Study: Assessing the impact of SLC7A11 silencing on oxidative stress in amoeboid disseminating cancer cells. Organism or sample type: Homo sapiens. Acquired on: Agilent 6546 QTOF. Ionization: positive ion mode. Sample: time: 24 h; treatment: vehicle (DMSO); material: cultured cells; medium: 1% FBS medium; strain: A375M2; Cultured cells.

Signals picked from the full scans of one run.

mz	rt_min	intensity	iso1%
672.807	2.94	7.5e3	-
430.911	2.94	7.0e3	-
740.792	2.94	6.4e3	-
232.906	2.94	6.2e3	-
362.923	2.94	5.6e3	-
300.894	2.94	5.4e3	-
582.268	2.94	5.1e3	-
242.924	2.96	7.5e3	-
830.774	2.96	7.1e3	-
688.768	2.96	5.3e3	-
422.853	2.97	2.6e4	-
490.840	2.97	2.1e4	-
558.827	2.97	1.7e4	-
162.950	2.97	1.7e4	-
710.767	2.97	1.5e4	-
484.822	2.97	1.4e4	-
242.915	2.97	1.3e4	-
224.905	2.97	1.3e4	-
552.809	2.97	1.3e4	-
626.814	2.97	1.3e4	-
332.883	2.97	1.3e4	-
642.779	2.97	1.2e4	-
778.753	2.97	1.2e4	-
620.794	2.97	1.1e4	-
694.800	2.97	1.1e4	-
302.853	2.97	1.1e4	-
506.809	2.97	1.1e4	-
280.871	2.97	1.0e4	-
462.842	2.97	9.6e3	-
688.782	2.97	8.9e3	-
846.738	2.97	8.5e3	-
574.794	2.97	8.5e3	-
370.840	2.97	8.0e3	-
762.787	2.97	8.0e3	-
794.724	2.97	7.5e3	-
862.702	2.97	6.7e3	-
914.730	2.97	6.2e3	-
726.737	2.97	6.0e3	-
930.688	2.97	5.8e3	-
732.743	2.97	5.8e3	-
800.737	2.97	5.0e3	-
254.898	3.01	1.8e4	-
328.850	3.02	1.6e4	-
288.859	3.02	1.5e4	-
306.869	3.02	1.4e4	-
180.903	3.02	8.1e3	-
202.884	3.02	5.4e3	-
244.870	3.04	6.0e3	-
112.895	3.14	5.7e3	-
206.054	3.17	9.8e3	-
296.064	3.19	3.1e4	9
191.039	3.19	2.4e4	6
441.174	3.19	1.4e4	20
553.166	3.19	9.9e3	-
180.903	3.19	8.3e3	-
463.156	3.19	6.8e3	-
338.048	3.19	6.7e3	-
164.028	3.22	1.2e4	-
240.098	3.22	6.8e3	-
129.138	3.24	2.3e4	-
203.051	3.24	1.4e4	-
142.947	3.24	9.0e3	-
405.021	3.26	1.4e4	-
333.962	3.26	1.4e4	10
229.979	3.26	6.7e3	-
170.041	3.26	6.6e3	-
546.961	3.26	6.0e3	-
212.042	3.26	5.3e3	-
192.023	3.27	2.4e4	8
355.945	3.27	1.2e4	-
383.039	3.27	1.1e4	-
524.979	3.27	7.9e3	-
102.054	3.27	7.1e3	-
271.963	3.29	1.0e4	-
136.047	3.29	5.1e3	-
183.112	3.32	3.2e4	-
200.138	3.32	2.6e4	13
119.060	3.32	1.5e4	-
126.054	3.32	1.1e4	-
155.081	3.34	2.2e4	-
674.030	3.34	1.1e4	29
426.989	3.36	1.8e4	11
652.049	3.36	1.6e4	28
630.067	3.36	1.2e4	-
125.046	3.36	9.1e3	-
793.989	3.36	5.1e3	22
204.085	3.37	1.1e4	-
186.075	3.37	5.5e3	-
108.044	3.37	5.4e3	-
113.028	3.39	1.4e4	11
121.028	3.39	5.7e3	-
314.083	3.41	3.1e4	15
292.101	3.41	1.7e4	8
274.090	3.41	1.6e4	15
474.033	3.41	7.2e3	-
129.065	3.42	7.3e3	-
252.142	3.42	5.9e3	-
303.237	3.46	7.5e3	-
176.040	3.47	2.0e4	-
115.050	3.47	1.5e4	-
